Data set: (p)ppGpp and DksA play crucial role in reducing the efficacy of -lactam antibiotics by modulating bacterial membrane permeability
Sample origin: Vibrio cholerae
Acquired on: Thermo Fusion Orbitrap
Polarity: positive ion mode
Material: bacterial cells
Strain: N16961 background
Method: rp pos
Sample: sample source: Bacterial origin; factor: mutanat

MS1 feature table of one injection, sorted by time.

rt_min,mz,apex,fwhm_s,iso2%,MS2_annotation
0.84,203.1026,1.1e5,7,-,
0.84,582.0610,9.2e4,12,-,C15H23N5NaO14P2+
0.84,306.1296,7.7e4,7,-,
0.84,249.1081,6.5e4,7,-,
0.84,427.0762,5.2e4,7,-,
0.84,172.6365,4.6e4,7,-,
0.96,189.0734,5.9e4,14,-,
1.05,157.0353,8.2e5,9,10,C4H13O2S2+
1.05,101.0034,7.9e5,12,6,
1.05,179.0171,1.4e5,9,-,
1.05,277.1031,1.1e5,18,-,
1.05,240.9876,9.0e4,9,-,
1.05,256.9600,4.5e4,9,-,
1.05,233.1570,4.3e4,11,-,
1.08,79.0214,9.4e6,11,4,
1.08,247.1289,4.2e5,11,-,
1.08,80.0247,1.8e5,11,5,
1.08,231.6134,9.9e4,9,-,
1.08,462.2196,9.5e4,9,-,
1.08,80.0208,6.5e4,11,-,
1.08,162.9737,6.3e4,12,-,
1.14,118.0865,7.1e5,9,-,
1.14,189.1234,3.3e5,12,-,C8H16N2O3 [M+H]+
1.14,72.0810,1.5e5,9,-,
1.14,136.0618,9.1e4,9,-,
1.17,152.0568,1.3e6,7,-,
1.17,325.0881,1.9e5,7,-,
1.17,303.1061,1.2e5,7,-,C10H11N10O2+
1.17,148.0969,5.8e4,9,-,
1.17,499.1199,3.9e4,7,-,
1.20,364.0653,2.3e5,25,2,
1.20,174.0387,2.1e5,9,-,
1.20,370.0524,7.3e4,16,-,
1.20,396.1127,6.8e4,5,-,
1.20,190.0126,3.8e4,9,-,
1.23,348.0706,1.3e6,14,2,
1.23,113.0347,2.1e5,7,-,
1.23,441.1110,4.7e4,16,8,
1.25,245.0632,1.6e5,9,-,
1.25,249.1081,1.4e5,14,-,
